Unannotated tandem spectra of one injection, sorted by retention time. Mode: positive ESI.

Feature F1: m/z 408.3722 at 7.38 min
133.0867	108
134.0903	53
149.0565	64
151.0939	46
177.1137	110
195.1234	395
197.2245	50
225.1863	44
285.2766	124
329.2992	52
332.1472	48
365.1377	43
391.3411	999
392.3437	263

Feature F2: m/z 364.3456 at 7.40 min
105.0724	55
107.0485	51
107.1452	51
112.8569	57
125.1316	47
127.1520	72
133.0858	270
141.1601	84
151.0964	784
152.0983	82
163.0799	78
170.1123	47
176.0582	47
197.2072	51
220.0879	47
243.1092	84
285.2786	135
295.0668	49
334.6924	47
347.3158	999
348.3186	389
349.3185	61

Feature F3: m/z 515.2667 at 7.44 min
142.9370	80
153.0914	47
161.0957	53
177.0577	53
195.0554	49
219.1360	55
223.1426	49
227.1202	104
242.1703	57
245.1347	92
311.2530	70
354.2160	55
397.2702	129
411.3054	78
435.3031	57
435.3597	127
455.3068	59
482.3574	104
491.3241	51
512.3354	72
513.3230	436
515.2625	999

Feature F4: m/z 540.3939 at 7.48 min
95.0839	53
141.1152	53
233.2267	110
234.2278	66
243.1617	66
249.0760	66
251.2358	327
252.2415	235
269.2467	121
270.2495	85
371.2147	57
373.2556	57
452.2758	74
457.3501	999
458.3551	354
459.3533	157
498.4860	64
501.0331	59
501.4637	76
507.4852	70
537.3463	59
537.3882	104

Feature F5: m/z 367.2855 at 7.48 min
365.1353	999
367.2820	317

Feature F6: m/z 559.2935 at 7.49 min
95.0863	11
122.0644	11
142.9382	33
144.9365	22
151.0319	15
181.1548	13
227.1555	13
237.0691	12
239.0794	13
265.1061	11
309.2798	35
367.2779	12
435.3107	12
439.3413	25
440.3357	11
455.3324	41
456.3380	14
479.3333	11
480.3253	16
525.4647	14
555.8894	11
559.2877	999

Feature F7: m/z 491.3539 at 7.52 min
185.0088	87
203.0194	153
269.1064	237
270.1137	46
287.1151	287
288.1181	59
292.1818	65
305.1264	163
331.0713	43
334.1587	72
334.2257	753
334.7269	330
335.2253	52
335.7405	45
336.7140	46
343.2334	146
343.7333	74
344.2329	51
354.7392	69
415.1589	90
416.1688	50
491.3485	999

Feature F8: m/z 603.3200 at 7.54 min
107.0052	14
142.9375	54
171.1016	14
193.0459	14
195.0571	26
221.0782	16
239.0869	38
265.1051	16
303.2255	14
325.2010	28
333.1513	15
347.2607	23
391.2800	15
395.3011	14
483.3633	73
484.3673	15
485.3707	23
499.3558	45
515.2527	13
523.3524	28
601.4003	14
603.3138	999

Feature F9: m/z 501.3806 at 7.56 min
105.0641	72
107.0881	57
124.8537	52
157.1053	63
161.1385	52
175.1478	68
183.1378	57
189.1612	57
191.1746	138
205.1950	57
213.0852	59
227.1240	81
379.3389	55
388.7991	85
439.3572	105
461.3485	57
463.4052	70
486.2989	57
498.3548	109
499.3277	70
499.3770	201
501.3755	999

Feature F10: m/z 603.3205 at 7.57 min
142.9380	36
151.0323	11
195.0610	17
221.0760	11
239.0904	17
243.1186	14
265.1019	25
266.1098	13
287.1461	15
303.2228	19
345.2141	12
346.2122	15
479.3284	15
483.3651	71
484.3708	16
485.3831	11
499.3566	23
500.3697	12
523.3616	26
523.4178	15
524.3569	13
603.3149	999

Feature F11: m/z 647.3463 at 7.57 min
105.0336	15
142.0074	15
142.9391	26
239.0858	46
243.1221	29
244.1205	16
265.1011	20
283.1024	26
337.1032	45
343.2142	17
347.2485	32
523.3685	16
527.3903	189
528.3948	99
529.4017	24
543.3864	34
566.4064	21
567.3791	23
568.3919	18
602.4144	25
607.4253	17
647.3408	999

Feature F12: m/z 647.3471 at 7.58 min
142.9383	22
177.0540	11
195.0605	19
219.1360	12
221.0735	23
239.0845	36
243.1176	19
265.0992	25
283.1127	14
337.1049	56
347.2536	26
365.1351	14
439.3427	15
527.3917	143
528.3922	53
529.3925	21
543.3923	16
544.3868	14
567.3839	16
568.4061	12
645.4329	13
647.3403	999

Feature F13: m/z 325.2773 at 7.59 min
109.1021	179
111.1166	96
121.0983	145
123.1148	96
135.0868	83
137.1321	114
140.1130	120
149.1333	176
153.1267	549
163.1152	105
177.1203	114
177.1627	126
209.1573	86
233.2267	151
243.2094	142
251.2328	432
252.2424	142
261.2177	287
263.2274	86
279.2329	999
280.2337	185
323.2489	123

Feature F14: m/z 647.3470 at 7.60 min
142.9380	18
155.1059	14
195.0607	25
239.0875	34
265.1040	25
279.2284	16
287.1552	17
309.1277	18
310.1465	15
337.1025	43
347.2589	19
455.3383	15
479.3296	23
483.3538	24
527.3930	172
528.3994	52
543.3741	22
567.4492	19
568.3892	15
607.4105	18
645.4598	23
647.3418	999

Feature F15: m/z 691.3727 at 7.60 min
142.9396	43
239.0872	33
243.1212	26
265.0959	34
283.1127	19
287.1487	19
331.1648	23
353.1503	37
365.1369	46
366.1391	25
379.2258	19
391.2723	22
571.4155	292
572.4206	82
573.4263	31
589.4164	40
590.4291	26
591.4376	36
611.3947	24
612.4036	31
683.9428	21
691.3661	999

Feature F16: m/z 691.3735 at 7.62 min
142.9441	24
195.0598	27
239.0868	30
243.1194	19
283.1131	29
347.2539	43
365.1360	180
366.1420	28
367.1431	20
375.1863	20
395.2752	26
523.3565	22
528.3969	21
571.4186	242
572.4215	114
573.4208	29
587.4220	24
590.4294	42
591.4345	36
611.4720	30
675.3818	28
691.3677	999

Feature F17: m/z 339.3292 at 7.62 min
121.1014	41
125.0999	49
137.1344	59
143.0016	41
149.1315	79
167.1422	59
177.1621	65
223.2008	54
233.2260	203
243.2081	82
257.2491	92
261.2194	112
279.2334	141
303.3052	62
321.3165	98
325.2726	97
331.2113	70
333.2459	54
337.1041	999
337.2350	363

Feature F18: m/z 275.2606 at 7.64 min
103.0763	65
117.0823	65
123.1158	62
125.0938	54
129.0906	68
135.1145	54
145.1232	56
149.1330	73
173.1521	56
177.1600	56
188.1663	56
201.1836	110
209.1949	71
219.2101	48
233.2191	73
257.2476	999
258.2538	161
260.2445	59
267.2259	76
273.0298	54

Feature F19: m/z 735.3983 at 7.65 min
145.0179	43
187.1421	45
201.1635	45
215.0607	47
238.0938	49
239.0899	66
244.0957	42
295.2067	54
319.2611	47
364.2784	52
374.2163	47
479.2260	61
615.4413	303
616.3909	45
616.4490	106
617.4385	55
633.4539	139
634.4621	163
635.4591	57
653.3730	55
655.4998	52
735.3935	999

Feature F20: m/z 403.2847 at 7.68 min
105.0379	44
109.0949	38
132.0888	44
151.0098	37
159.1132	38
162.1069	38
171.1330	112
175.1491	53
179.1426	38
191.1842	44
195.0360	42
195.1249	68
199.1423	48
231.2073	42
251.1136	40
283.2622	205
359.2892	38
360.7238	38
365.1296	40
368.7439	42
389.1761	46
403.2809	999

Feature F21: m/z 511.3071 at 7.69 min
101.0595	87
109.1032	90
121.1032	90
183.2107	90
239.2336	90
249.1796	90
255.2752	110
283.1726	296
299.2950	190
300.2882	87
343.3257	97
354.2460	127
455.3122	93
455.9750	90
456.3154	87
486.8039	107
493.4105	569
494.4113	110
495.4078	170
509.2779	123
509.3433	117
511.3029	999

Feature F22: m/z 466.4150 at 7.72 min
133.0870	311
147.0870	72
155.1725	82
189.0239	79
209.0900	108
211.1394	85
238.8002	75
239.1481	383
240.1527	138
255.2598	115
256.2809	72
336.1765	190
383.3184	95
411.3150	75
411.3683	92
448.3181	118
448.3788	75
449.3825	999
450.3831	390
451.3925	92
463.3274	98
464.2698	131

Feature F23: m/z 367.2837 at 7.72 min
365.1358	999
367.2829	387

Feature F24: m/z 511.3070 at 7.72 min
108.0921	60
115.0452	55
123.0431	60
131.0841	58
148.1258	58
149.0978	55
173.1223	75
187.1504	58
217.1187	58
241.1072	63
265.2534	63
266.2486	58
295.6957	70
346.7156	60
347.2151	91
397.2714	79
455.3167	77
465.3849	94
472.3432	58
493.4007	104
509.3628	67
511.3024	999

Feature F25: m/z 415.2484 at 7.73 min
95.0858	81
105.0725	68
107.0704	74
133.0998	77
149.0201	68
161.0983	68
173.1130	68
202.1221	68
239.2398	68
247.1998	74
249.1922	84
251.1988	71
281.2591	71
317.3127	155
333.3297	84
339.2848	77
373.2456	81
397.3131	119
398.3022	77
399.3172	84
413.3598	74
415.2449	999

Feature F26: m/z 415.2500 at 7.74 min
107.0698	93
117.0695	77
123.1269	58
131.0295	61
143.0706	130
161.0781	64
227.1736	69
255.1536	56
255.2266	61
283.2401	56
285.0198	56
318.3076	82
339.2888	58
341.1841	56
373.2494	154
374.2537	87
379.2222	56
397.3051	80
399.3109	122
412.3206	56
413.3052	191
415.2452	999

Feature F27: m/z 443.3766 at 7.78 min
113.0968	88
145.1066	84
149.1026	117
165.1273	88
169.0480	108
183.1358	93
185.1192	86
203.1253	110
239.2305	93
277.2162	241
278.2170	120
295.2249	999
296.2271	115
328.9550	69
339.2211	69
389.3444	93
407.3494	158
408.3568	81
423.3612	79
425.3730	210
441.2256	318
441.3313	409

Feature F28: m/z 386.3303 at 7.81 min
91.0549	90
95.0844	116
97.0648	322
98.0677	105
109.0980	87
123.0807	253
141.0909	999
142.0934	152
162.1044	90
171.1200	80
202.0769	83
211.2030	119
215.1892	90
219.1008	87
224.1478	101
236.2444	83
303.2589	83
305.2358	105
351.2901	362
352.2989	87
369.2935	123
384.3282	109

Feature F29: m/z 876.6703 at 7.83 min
133.0844	99
177.1125	46
221.1493	53
285.0231	49
295.0668	46
313.3004	62
321.2226	49
339.2129	64
341.2612	53
395.3643	53
401.2879	49
445.3967	97
447.3628	49
448.8781	49
485.2978	66
547.3900	49
560.3583	71
859.6427	115
860.6467	93
874.4080	49
874.5579	57
876.6630	999

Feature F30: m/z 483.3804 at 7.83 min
109.1083	64
135.0475	55
141.1124	105
145.0965	55
147.1135	67
149.1318	55
165.0671	55
171.0980	81
189.1141	55
222.1340	55
233.1859	57
239.1436	83
367.3439	62
435.3625	117
445.3720	114
451.3421	88
464.3737	78
467.3511	102
480.3874	138
481.3641	785
481.8154	97
483.3747	999

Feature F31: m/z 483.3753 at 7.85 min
139.0817	86
141.1099	67
171.1018	70
177.0939	81
187.1477	64
195.1138	109
229.1499	64
239.1198	67
239.1530	117
265.2502	70
287.2430	64
309.2055	72
389.1369	70
405.3509	81
435.3697	170
445.3625	111
467.2963	64
480.3427	78
480.3903	217
481.3074	200
481.3641	999
483.3729	762

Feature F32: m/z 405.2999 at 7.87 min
105.0724	40
161.1412	44
192.1422	44
203.1807	49
204.1853	46
207.0451	40
211.0152	42
225.1611	46
225.2148	40
327.1686	40
337.1002	40
387.3273	40
403.2831	999
405.2978	304

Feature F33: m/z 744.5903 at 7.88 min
117.0902	21
133.0840	25
135.1017	21
155.1763	18
175.0912	28
177.1186	44
204.0943	19
221.1373	40
265.1645	23
313.3177	54
353.2266	34
357.3359	20
365.1318	35
398.2385	25
442.2715	20
503.3056	25
523.4067	19
727.5593	148
728.5543	60
729.5612	35
741.4898	20
744.5809	999

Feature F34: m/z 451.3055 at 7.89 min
115.1092	37
174.1427	40
175.1465	38
177.0923	51
201.1169	40
209.1044	38
217.2006	34
227.1676	41
231.1921	35
258.2054	40
276.7222	40
279.2418	34
297.2270	38
327.1828	45
370.1911	35
381.2188	35
389.3251	34
401.3077	44
413.3473	59
427.1277	37
449.3241	241
451.3025	999

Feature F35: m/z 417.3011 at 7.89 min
133.0860	47
141.0679	58
149.1317	45
163.0119	47
163.0789	62
171.1122	47
171.1356	90
172.1121	102
174.1112	47
177.1697	62
179.0760	47
211.0931	47
253.2039	55
297.2727	66
311.2542	53
341.2648	47
342.0955	47
377.1842	47
399.3397	66
415.1848	220
415.2753	75
417.2982	999

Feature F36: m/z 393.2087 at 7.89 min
97.0652	115
114.0641	66
116.0540	78
123.0805	127
124.0841	66
141.0904	124
145.1006	124
149.1026	66
156.1325	61
162.0385	61
172.1154	341
175.0017	64
196.9930	61
204.0877	84
206.0620	69
228.1756	61
235.2399	64
248.2043	72
278.2757	75
359.3164	64
390.2162	75
391.2825	999

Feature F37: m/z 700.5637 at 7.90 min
133.0866	27
134.0949	26
143.1158	26
221.1336	40
224.1091	27
265.1817	27
309.1880	47
330.3232	34
357.3350	57
370.3570	29
371.0959	35
371.2568	27
379.2957	34
391.2893	27
417.2408	30
443.2423	27
459.2705	76
645.4423	27
653.5351	27
683.5285	188
684.5274	157
700.5568	999

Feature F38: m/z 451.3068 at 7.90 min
95.0819	69
97.9672	66
113.0999	75
127.1506	78
135.1169	78
155.1105	69
165.0186	78
181.1174	90
304.2326	72
327.1785	123
365.1368	75
368.1960	78
375.3445	78
429.2125	81
433.2120	114
433.3677	69
434.3621	69
435.3656	111
448.3412	105
448.3769	72
449.3227	485
451.3031	999

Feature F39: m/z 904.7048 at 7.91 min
115.1092	80
173.1529	110
174.1581	84
175.1360	95
214.0269	88
231.1955	267
289.2435	117
381.2849	106
417.3036	198
429.3169	91
464.2836	91
485.2479	205
515.3299	91
520.4541	99
579.4865	84
618.8967	88
709.4175	91
887.6658	113
888.6733	110
901.6490	88
902.6902	132
904.6920	999

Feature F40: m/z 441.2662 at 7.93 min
115.0559	47
115.0772	53
123.1159	43
133.0846	82
147.1159	49
151.0973	162
153.1062	43
158.1165	49
159.1208	55
177.1601	47
215.0697	45
223.1814	49
281.7429	49
309.2037	76
323.2531	95
361.3318	78
362.3592	58
391.3288	51
425.3340	53
439.3137	78
439.3598	56
441.2608	999

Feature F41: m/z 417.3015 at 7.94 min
95.0858	15
99.0804	9
105.0346	34
132.0877	9
141.0892	11
149.0589	112
150.0615	17
191.1823	14
209.1908	16
253.2170	95
254.2157	23
257.2350	10
276.2859	9
321.2719	9
370.3049	10
381.3091	19
381.3393	15
396.3877	9
399.3097	13
414.4188	12
415.3199	13
417.2967	999

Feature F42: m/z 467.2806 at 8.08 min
105.0342	43
112.0861	40
112.9900	41
121.1076	40
145.0994	36
155.1427	40
163.1364	52
173.0947	38
177.0867	34
179.1267	36
183.1031	34
193.1219	38
237.9283	43
267.1675	50
293.1844	34
325.2653	36
325.3011	57
343.1924	41
367.2754	38
458.2537	36
465.3498	81
467.2744	999

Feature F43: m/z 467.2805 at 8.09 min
97.0660	65
105.0358	77
117.0781	59
125.0984	54
130.0753	57
141.1246	57
167.1043	62
173.0528	54
174.9834	65
177.0884	62
195.1388	65
204.1853	54
209.0782	57
280.2296	54
283.1932	62
287.0105	59
334.2378	54
339.2036	62
408.2768	54
443.2381	59
465.3541	139
467.2755	999

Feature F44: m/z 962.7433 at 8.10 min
173.1512	87
183.1166	66
253.1533	58
267.2337	58
289.1807	61
289.2314	63
294.2169	76
365.1407	63
405.3090	61
435.0379	61
469.3057	76
505.3527	100
507.2835	63
539.3066	61
582.3716	58
647.4520	69
727.3724	61
771.7959	69
945.7168	69
957.7210	63
959.6815	61
962.7331	999

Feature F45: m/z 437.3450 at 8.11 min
91.0576	28
95.0826	36
107.0862	62
141.0922	32
159.1106	34
161.1324	33
173.1362	40
179.0676	38
180.0726	26
195.1254	43
197.1382	28
199.1086	55
207.1123	31
209.1878	27
219.1773	43
263.2354	34
299.1969	36
395.3273	30
419.3325	34
435.3048	74
435.3394	40
437.3400	999

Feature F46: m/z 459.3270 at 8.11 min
95.0935	82
109.0991	68
130.0798	68
137.1375	68
147.1196	63
149.0600	87
149.0977	65
162.9129	73
167.1094	71
187.0932	68
202.1390	63
241.2090	71
279.2290	76
297.2191	68
356.3074	65
415.3461	87
423.3643	106
424.3457	65
439.3431	93
456.3698	65
457.3127	79
459.3221	999

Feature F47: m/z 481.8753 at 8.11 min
103.0905	232
135.1215	333
141.1124	394
159.1382	232
193.1191	232
226.1826	242
247.2373	363
269.7112	242
361.7932	242
381.3275	323
383.3269	454
384.3311	384
397.3581	252
437.3370	424
438.3551	394
440.2416	272
441.2825	242
452.2884	242
461.8019	262
479.3570	999
480.2434	252
480.3524	333

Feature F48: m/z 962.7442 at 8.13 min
111.0810	476
137.0933	666
173.1561	904
231.1933	880
233.1727	714
295.1795	547
347.2451	618
355.1973	523
359.2373	476
362.1451	547
405.2689	880
419.3188	500
441.3120	523
478.3299	523
485.3466	476
505.3487	999
564.4972	476
573.3041	832
788.5269	571
924.1450	737
955.8879	500
960.5864	571

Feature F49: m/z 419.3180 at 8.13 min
93.0663	313
99.0447	343
129.0522	328
135.1192	298
139.1122	298
141.1139	313
142.1208	373
149.0256	358
149.0613	343
188.1091	328
246.1068	313
255.2265	343
263.2379	298
300.2503	298
303.2258	596
349.2340	298
351.1802	283
355.3435	462
376.3004	283
377.3155	328
399.3344	298
417.3039	999

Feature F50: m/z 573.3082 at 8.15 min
107.0938	90
112.0872	70
116.0220	75
121.8790	64
137.0584	78
142.9390	96
149.1269	61
195.0583	70
205.1525	75
207.1682	61
229.0536	61
257.1075	84
286.2868	75
293.6886	81
354.2387	67
363.0425	61
469.3525	75
493.4246	64
494.4277	67
540.9981	67
571.4196	122
573.3019	999

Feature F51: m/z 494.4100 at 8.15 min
105.0317	360
108.0920	360
110.1025	426
125.1340	377
133.0936	442
151.1051	360
169.1242	410
177.0929	508
183.1031	393
185.1321	360
189.1395	475
193.0059	393
202.1730	360
208.1510	393
239.1495	688
326.3240	426
449.3814	639
450.3928	426
453.3308	655
477.3679	459
491.3642	540
494.4084	999

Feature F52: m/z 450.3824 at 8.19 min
97.0973	74
105.0321	161
127.1483	84
149.0595	940
150.0607	133
151.0635	68
179.0015	74
195.1228	211
212.1286	81
219.2126	74
224.2162	74
253.2190	78
267.2304	999
267.3007	74
268.2357	202
269.2398	112
275.2027	74
367.2905	130
397.3501	99
405.3544	208
429.3456	118
448.3894	93

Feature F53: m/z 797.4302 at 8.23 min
125.1050	94
227.1615	86
245.1407	90
279.1255	94
337.1011	124
338.3837	109
355.3209	101
365.1324	999
366.1453	252
367.3236	128
376.2155	98
453.2695	109
455.2750	665
456.2871	146
465.3853	105
489.3296	90
635.4686	94
648.3299	105
756.5261	94
759.5535	101
793.5704	90
794.5712	98

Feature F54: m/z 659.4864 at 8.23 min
133.0860	409
134.0880	420
150.8705	272
159.1131	306
191.1814	295
233.2313	272
297.2704	272
302.2865	284
320.2639	272
372.3494	272
381.3120	306
394.3672	284
444.3522	284
446.8034	272
479.2697	374
515.4013	272
541.4024	477
621.3773	306
622.3938	318
651.4677	284
656.4493	420
657.4700	999

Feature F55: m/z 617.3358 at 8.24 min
124.0818	34
142.9392	45
151.0331	24
195.0587	45
205.1398	21
237.0678	33
239.0925	30
265.1035	37
405.2958	23
406.3009	16
424.3132	16
428.2791	19
497.3794	58
498.3827	34
537.3867	18
537.4500	28
538.4592	17
606.9424	71
607.4417	19
609.4349	17
615.4556	49
617.3284	999

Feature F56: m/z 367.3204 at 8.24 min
365.1349	999
365.3022	47
367.3167	421

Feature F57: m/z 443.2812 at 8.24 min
124.9449	22
151.0855	28
151.1148	26
163.1566	25
173.1391	25
189.1714	24
191.1731	26
205.1581	39
219.2126	24
257.2317	24
306.2369	25
323.2200	24
345.2826	28
365.3381	22
381.3818	22
387.4049	24
401.3442	22
440.3875	22
441.2828	32
441.3171	28
441.3712	149
443.2748	999

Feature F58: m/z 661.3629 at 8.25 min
109.0969	24
142.9408	53
150.1630	19
207.1165	20
239.0861	47
249.1409	19
264.2374	20
265.1047	35
333.2895	23
353.1802	20
355.7970	21
357.2463	22
361.2638	32
405.2977	35
497.4297	22
541.4081	184
542.4083	111
543.4077	34
558.3990	20
581.4028	23
659.4687	49
661.3555	999

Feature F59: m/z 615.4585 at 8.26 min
95.0500	28
124.0801	32
133.0853	114
144.0777	54
153.0864	39
168.1056	31
175.1008	33
177.1128	32
337.2325	36
497.3865	52
499.3740	32
602.4505	31
606.9371	60
607.2282	29
607.4422	39
607.9542	42
609.4309	46
613.3604	39
613.4229	57
613.4753	78
613.5113	60
615.4537	999

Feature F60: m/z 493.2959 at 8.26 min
105.0377	126
107.0888	109
123.1158	92
128.0107	92
133.1020	88
149.0613	97
163.1109	101
177.0913	105
177.1653	147
239.1540	143
241.2586	97
242.2105	105
249.2220	92
266.2448	227
294.2032	101
312.2722	101
315.2753	92
405.2928	168
423.2898	101
449.3795	97
491.3611	143
493.2905	999

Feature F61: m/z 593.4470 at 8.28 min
102.0654	35
102.0855	35
117.0906	38
127.1498	37
133.0841	72
177.1103	54
222.1439	45
259.1584	37
287.1467	41
333.1888	42
427.7690	37
458.7943	64
494.2993	38
515.3812	38
545.4841	45
565.3762	39
584.9230	164
585.4330	91
587.4017	73
590.4498	42
591.3834	58
593.4409	999

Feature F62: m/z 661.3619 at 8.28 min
100.0844	43
101.1095	47
107.9680	43
142.9372	113
143.1078	53
144.0879	43
151.0293	55
236.1465	53
265.1011	143
283.1161	56
301.2261	45
425.3420	45
449.3218	45
487.2513	53
541.4084	241
542.4119	119
543.4103	60
558.4146	49
581.4099	47
656.1503	51
659.4697	49
661.3566	999

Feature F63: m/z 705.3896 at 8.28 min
110.0732	52
113.0830	45
146.9808	45
197.0963	43
265.1025	96
309.1280	54
311.2963	45
343.1518	54
365.1366	382
366.1406	135
367.1419	54
371.0958	68
541.3962	63
585.4327	330
586.4318	160
587.4440	49
602.4537	56
626.4333	49
701.5201	54
703.4578	64
703.5568	57
705.3801	999

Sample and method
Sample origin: Homo sapiens
Acquired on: maXis
Material: skin swab
Dataset: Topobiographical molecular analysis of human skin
